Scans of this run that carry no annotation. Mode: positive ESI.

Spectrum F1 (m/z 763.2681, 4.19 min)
{"mass": [145.018, 273.065, 274.069, 291.076, 292.079, 400.204, 401.111, 402.113, 403.117], "relInt": [2, 28, 6, 15, 3, 4, 100, 18, 5]}

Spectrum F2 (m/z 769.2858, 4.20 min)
{"mass": [259.075, 279.079, 385.148, 387.122, 403.114, 407.129, 408.131], "relInt": [9, 12, 18, 7, 6, 100, 16]}

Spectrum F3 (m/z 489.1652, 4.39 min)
{"mass": [145.018, 163.028, 207.052, 251.081, 252.086, 255.056, 256.052, 273.065, 274.069, 291.075, 299.082, 317.092, 361.116, 362.116, 383.104, 489.166], "relInt": [17, 12, 8, 100, 9, 13, 7, 38, 5, 15, 5, 11, 41, 7, 4, 52]}

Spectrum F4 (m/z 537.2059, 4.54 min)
{"mass": [111.042, 155.070, 173.082, 174.088, 199.097, 217.108, 257.098, 261.135, 303.098, 345.156, 389.183, 409.155, 431.139, 433.206, 434.204, 477.233, 537.204], "relInt": [6, 48, 29, 4, 9, 33, 6, 10, 6, 4, 7, 7, 4, 24, 9, 8, 100]}

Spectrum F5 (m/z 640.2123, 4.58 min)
{"mass": [251.081, 252.087, 255.056, 273.065, 274.067, 291.078, 317.095, 361.117, 362.121, 379.087, 471.151, 472.163, 473.159, 577.217, 640.211], "relInt": [45, 11, 6, 16, 6, 7, 5, 100, 12, 6, 22, 6, 5, 7, 9]}

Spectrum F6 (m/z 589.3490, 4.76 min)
{"mass": [257.097, 355.172], "relInt": [100, 85]}

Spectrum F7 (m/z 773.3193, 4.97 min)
{"mass": [493.215, 519.198, 773.319], "relInt": [6, 5, 100]}

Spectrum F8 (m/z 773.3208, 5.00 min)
{"mass": [425.179, 451.160, 493.215, 519.197, 667.256, 668.270, 773.320], "relInt": [2, 3, 5, 5, 2, 3, 100]}

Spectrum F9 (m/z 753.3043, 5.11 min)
{"mass": [345.158, 431.144, 519.193, 753.303], "relInt": [5, 5, 6, 100]}

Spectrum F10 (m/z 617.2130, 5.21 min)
{"mass": [145.016, 251.080, 252.082, 255.052, 273.065, 274.065, 291.078, 299.083, 317.090, 339.110, 361.117, 362.120, 383.106, 401.108, 489.164, 490.168, 491.167, 617.211], "relInt": [4, 36, 4, 4, 25, 4, 11, 4, 5, 5, 38, 6, 8, 5, 64, 17, 6, 100]}

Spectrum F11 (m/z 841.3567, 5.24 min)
{"mass": [838.370, 841.355], "relInt": [4, 100]}

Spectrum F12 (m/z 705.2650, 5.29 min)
{"mass": [251.083, 255.058, 273.066, 274.067, 291.076, 292.074, 317.089, 361.116, 362.120, 363.121, 383.100, 471.151, 472.153, 489.166, 490.170, 705.264], "relInt": [18, 3, 21, 3, 8, 3, 3, 29, 6, 5, 3, 5, 2, 12, 3, 100]}

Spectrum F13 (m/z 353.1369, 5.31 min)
{"mass": [100.991, 111.043, 127.076, 145.017, 155.071, 156.074, 159.068, 163.028, 173.080, 181.036, 181.063, 185.013, 207.056, 214.085, 236.080, 251.081, 255.054, 273.065, 274.066, 289.111, 291.074, 322.117], "relInt": [16, 13, 8, 61, 100, 13, 19, 46, 15, 14, 47, 10, 9, 16, 11, 86, 15, 74, 9, 33, 41, 12]}

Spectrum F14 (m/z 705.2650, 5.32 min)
{"mass": [163.028, 251.081, 252.086, 255.056, 273.066, 274.070, 291.074, 317.090, 361.117, 362.121, 471.152, 472.155, 489.168, 490.165, 705.263], "relInt": [3, 26, 3, 3, 21, 5, 11, 3, 51, 10, 9, 3, 11, 3, 100]}

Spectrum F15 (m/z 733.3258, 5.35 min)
{"mass": [111.043, 155.070, 173.081, 217.109, 219.077, 261.134, 281.114, 282.120, 283.118, 325.138, 389.183, 433.207, 435.177, 473.202, 499.211, 733.326], "relInt": [2, 5, 9, 11, 9, 4, 4, 3, 2, 3, 3, 3, 2, 4, 2, 100]}

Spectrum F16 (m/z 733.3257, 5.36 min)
{"mass": [111.046, 155.071, 156.073, 173.080, 175.085, 217.106, 218.105, 219.077, 220.079, 261.137, 281.114, 325.139, 391.149, 433.206, 435.178, 473.196, 499.218, 733.323], "relInt": [3, 15, 4, 12, 3, 20, 3, 12, 3, 6, 10, 5, 3, 6, 5, 6, 4, 100]}

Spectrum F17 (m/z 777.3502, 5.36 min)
{"mass": [777.242, 777.351], "relInt": [1, 100]}

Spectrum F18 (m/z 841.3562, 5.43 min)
{"mass": [735.292, 736.293, 837.353, 841.356], "relInt": [1, 1, 2, 100]}

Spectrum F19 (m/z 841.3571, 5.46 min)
{"mass": [735.284, 837.357, 838.359, 841.356], "relInt": [4, 4, 7, 100]}

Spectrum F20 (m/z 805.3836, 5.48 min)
{"mass": [805.383], "relInt": [100]}

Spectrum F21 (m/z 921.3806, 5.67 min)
{"mass": [789.981, 921.383], "relInt": [28, 100]}

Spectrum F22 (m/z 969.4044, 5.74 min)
{"mass": [965.421, 966.415, 967.407, 969.402], "relInt": [4, 8, 5, 100]}

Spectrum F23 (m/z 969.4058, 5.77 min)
{"mass": [217.105, 966.416, 967.420, 969.404], "relInt": [5, 6, 5, 100]}

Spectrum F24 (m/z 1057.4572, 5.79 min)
{"mass": [1057.453], "relInt": [100]}

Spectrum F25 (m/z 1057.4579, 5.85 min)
{"mass": [1053.442, 1057.456], "relInt": [5, 100]}

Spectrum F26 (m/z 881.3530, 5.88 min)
{"mass": [473.199, 881.352], "relInt": [4, 100]}

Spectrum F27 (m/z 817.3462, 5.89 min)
{"mass": [689.297, 817.345], "relInt": [1, 100]}

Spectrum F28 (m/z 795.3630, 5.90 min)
{"mass": [111.044, 155.071, 156.074, 173.081, 174.084, 217.107, 218.110, 261.134, 327.146, 345.154, 371.169, 389.181, 390.182, 433.207, 434.210, 435.214, 561.251, 605.280, 606.280, 649.305, 650.309, 777.355], "relInt": [11, 88, 9, 74, 7, 100, 7, 11, 6, 13, 5, 57, 11, 93, 19, 5, 15, 17, 5, 23, 7, 8]}

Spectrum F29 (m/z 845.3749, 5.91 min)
{"mass": [845.377], "relInt": [100]}

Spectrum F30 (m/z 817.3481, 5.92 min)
{"mass": [689.292, 817.346], "relInt": [1, 100]}

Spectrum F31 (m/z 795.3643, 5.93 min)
{"mass": [111.044, 155.071, 156.074, 173.081, 174.084, 199.098, 217.108, 218.110, 261.133, 327.142, 345.154, 371.169, 389.181, 390.183, 433.207, 434.210, 561.254, 605.280, 606.284, 649.305, 650.311, 777.357], "relInt": [18, 100, 11, 97, 12, 8, 97, 10, 11, 4, 12, 7, 64, 17, 100, 27, 12, 20, 6, 27, 7, 9]}

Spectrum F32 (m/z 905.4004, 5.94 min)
{"mass": [155.071, 905.399], "relInt": [1, 100]}

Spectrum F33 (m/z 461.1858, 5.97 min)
{"mass": [111.045, 145.018, 155.070, 156.073, 163.030, 173.080, 181.063, 217.107, 236.083, 251.080, 252.081, 255.055, 273.065, 289.113, 291.073, 317.093, 322.119, 344.130, 361.117, 397.162, 408.156, 430.668], "relInt": [27, 21, 94, 13, 16, 43, 13, 16, 15, 100, 10, 10, 77, 19, 18, 10, 26, 15, 61, 14, 16, 10]}

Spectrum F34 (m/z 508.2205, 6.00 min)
{"mass": [111.045, 145.018, 155.071, 163.028, 173.080, 181.063, 217.106, 251.080, 255.055, 261.130, 273.066, 274.066, 291.077, 345.145, 358.657, 361.117, 489.167, 490.167, 505.209, 505.711, 506.211, 508.219], "relInt": [12, 21, 52, 11, 26, 9, 18, 36, 6, 8, 31, 10, 13, 7, 6, 14, 11, 9, 15, 32, 11, 100]}

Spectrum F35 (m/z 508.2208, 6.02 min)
{"mass": [111.045, 145.019, 155.071, 156.074, 163.029, 173.081, 214.090, 217.108, 218.112, 251.081, 252.084, 273.065, 280.105, 291.078, 358.160, 361.116, 433.198, 489.164, 505.211, 505.713, 506.214, 508.221], "relInt": [19, 8, 51, 8, 8, 31, 7, 16, 8, 28, 6, 27, 6, 15, 7, 17, 7, 8, 24, 26, 8, 100]}

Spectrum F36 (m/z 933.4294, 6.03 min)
{"mass": [173.092, 933.428], "relInt": [2, 100]}

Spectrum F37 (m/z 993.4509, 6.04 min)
{"mass": [155.071, 993.450], "relInt": [1, 100]}

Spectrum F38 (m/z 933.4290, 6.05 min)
{"mass": [933.427], "relInt": [100]}

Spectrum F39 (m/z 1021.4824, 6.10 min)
{"mass": [1021.478], "relInt": [100]}

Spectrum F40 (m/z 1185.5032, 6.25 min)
{"mass": [219.077, 1181.517, 1182.514, 1183.520, 1185.502], "relInt": [4, 7, 6, 4, 100]}

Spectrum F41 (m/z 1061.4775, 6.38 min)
{"mass": [1061.475], "relInt": [100]}

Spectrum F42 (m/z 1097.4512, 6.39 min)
{"mass": [1095.410, 1097.453], "relInt": [4, 100]}

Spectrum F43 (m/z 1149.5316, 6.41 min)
{"mass": [433.209, 1149.530], "relInt": [3, 100]}

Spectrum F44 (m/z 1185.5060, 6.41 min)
{"mass": [433.214, 1185.503], "relInt": [3, 100]}

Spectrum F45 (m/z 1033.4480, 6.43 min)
{"mass": [155.070, 173.081, 217.107, 389.187, 390.189, 433.204, 434.202, 525.206, 649.297, 650.300, 1033.446], "relInt": [1, 1, 1, 1, 1, 2, 1, 1, 1, 1, 100]}

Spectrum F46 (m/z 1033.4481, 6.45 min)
{"mass": [155.073, 173.083, 217.107, 389.181, 390.186, 408.659, 433.207, 434.213, 461.188, 461.687, 516.217, 525.207, 562.255, 649.288, 650.307, 817.352, 822.384, 1033.446], "relInt": [1, 1, 1, 1, 1, 1, 1, 1, 1, 1, 1, 1, 1, 1, 1, 1, 1, 100]}

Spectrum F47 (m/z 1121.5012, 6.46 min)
{"mass": [155.071, 217.108, 433.208, 434.212, 569.236, 570.245, 649.307, 650.309, 1121.499], "relInt": [1, 1, 1, 1, 1, 1, 1, 1, 100]}

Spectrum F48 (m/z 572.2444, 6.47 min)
{"mass": [111.044, 145.017, 155.071, 173.081, 217.106, 218.110, 236.075, 251.081, 273.064, 291.077, 322.114, 358.160, 361.118, 389.181, 408.157, 422.190, 430.167, 430.667, 466.712, 473.194, 489.162, 572.245], "relInt": [7, 3, 30, 23, 12, 3, 4, 12, 8, 4, 4, 3, 10, 4, 3, 4, 6, 4, 3, 3, 4, 100]}

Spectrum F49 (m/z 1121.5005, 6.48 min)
{"mass": [155.070, 173.082, 217.108, 389.178, 433.205, 434.211, 569.236, 569.734, 649.302, 650.309, 921.368, 1121.499], "relInt": [1, 1, 1, 1, 1, 1, 1, 1, 1, 1, 1, 100]}

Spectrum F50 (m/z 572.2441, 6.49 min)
{"mass": [111.044, 155.071, 156.074, 173.082, 174.084, 199.098, 217.107, 218.111, 251.080, 252.083, 273.066, 291.077, 292.082, 317.091, 322.115, 358.160, 361.117, 430.667, 444.700, 489.163, 561.252, 572.244], "relInt": [15, 57, 4, 38, 7, 4, 26, 5, 22, 6, 17, 6, 5, 4, 5, 7, 15, 10, 4, 6, 4, 100]}

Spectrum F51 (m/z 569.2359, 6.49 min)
{"mass": [111.044, 127.076, 155.070, 156.072, 173.081, 217.107, 251.081, 252.086, 273.066, 291.074, 322.115, 358.163, 361.118, 362.119, 408.149, 422.184, 430.167, 430.678, 431.172, 489.164, 490.176, 505.199], "relInt": [31, 8, 100, 12, 51, 34, 45, 8, 36, 19, 17, 8, 28, 11, 10, 10, 28, 10, 9, 19, 11, 10]}

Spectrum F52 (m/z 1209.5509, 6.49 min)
{"mass": [155.070, 261.132, 433.206, 434.210, 613.259, 613.766, 614.275, 649.306, 650.311, 867.422, 1081.495, 1144.469, 1209.551], "relInt": [2, 1, 1, 1, 1, 2, 1, 1, 1, 1, 1, 1, 100]}

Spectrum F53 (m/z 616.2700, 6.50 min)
{"mass": [111.044, 145.019, 155.071, 156.073, 173.081, 217.107, 251.081, 261.133, 273.066, 358.161, 358.661, 361.116, 389.182, 444.700, 466.212, 466.715, 543.240, 613.258, 613.763, 614.265, 614.765, 616.271], "relInt": [9, 3, 23, 3, 11, 10, 5, 3, 5, 3, 2, 4, 2, 2, 3, 2, 3, 8, 10, 4, 3, 100]}

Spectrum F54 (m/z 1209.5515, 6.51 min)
{"mass": [155.070, 217.108, 261.134, 433.207, 434.210, 435.215, 613.259, 613.753, 649.306, 650.303, 651.317, 693.327, 865.406, 1082.514, 1209.550], "relInt": [1, 1, 1, 1, 1, 1, 2, 1, 1, 1, 1, 1, 1, 1, 100]}

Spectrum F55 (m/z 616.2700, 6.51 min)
{"mass": [111.044, 155.070, 156.073, 173.081, 174.085, 199.098, 217.108, 251.080, 261.136, 273.063, 291.070, 358.159, 361.116, 389.192, 433.210, 444.197, 466.208, 477.230, 613.264, 613.762, 614.262, 616.269], "relInt": [4, 26, 2, 10, 2, 2, 6, 5, 3, 7, 3, 3, 4, 3, 4, 4, 3, 2, 8, 8, 4, 100]}

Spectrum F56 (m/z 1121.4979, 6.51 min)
{"mass": [155.069, 218.109, 433.206, 1121.497], "relInt": [2, 2, 3, 100]}

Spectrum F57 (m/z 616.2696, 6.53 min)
{"mass": [111.043, 155.070, 173.081, 174.082, 199.096, 217.108, 261.135, 273.063, 358.661, 616.269], "relInt": [8, 19, 16, 4, 5, 14, 5, 6, 5, 100]}

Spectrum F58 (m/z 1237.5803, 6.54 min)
{"mass": [1237.585], "relInt": [100]}

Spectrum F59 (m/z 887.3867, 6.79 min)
{"mass": [887.387], "relInt": [100]}

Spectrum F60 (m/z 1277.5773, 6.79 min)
{"mass": [227.129, 1277.577], "relInt": [5, 100]}

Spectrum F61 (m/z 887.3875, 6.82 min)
{"mass": [887.385], "relInt": [100]}

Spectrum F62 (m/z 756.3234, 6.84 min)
{"mass": [111.047, 155.072, 173.080, 217.108, 219.080, 361.113, 753.312, 753.818, 754.822, 756.321], "relInt": [8, 9, 8, 10, 8, 4, 8, 8, 6, 100]}

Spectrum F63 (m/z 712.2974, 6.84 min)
{"mass": [111.045, 155.069, 156.073, 173.082, 217.108, 219.075, 584.757, 709.432, 712.297], "relInt": [6, 21, 5, 9, 8, 5, 5, 5, 100]}

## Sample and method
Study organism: Homo sapiens
Acquired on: maXis
Preparation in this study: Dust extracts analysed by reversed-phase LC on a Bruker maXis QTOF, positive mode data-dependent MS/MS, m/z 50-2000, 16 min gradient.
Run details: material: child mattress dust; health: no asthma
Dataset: Mattress Dust
Repository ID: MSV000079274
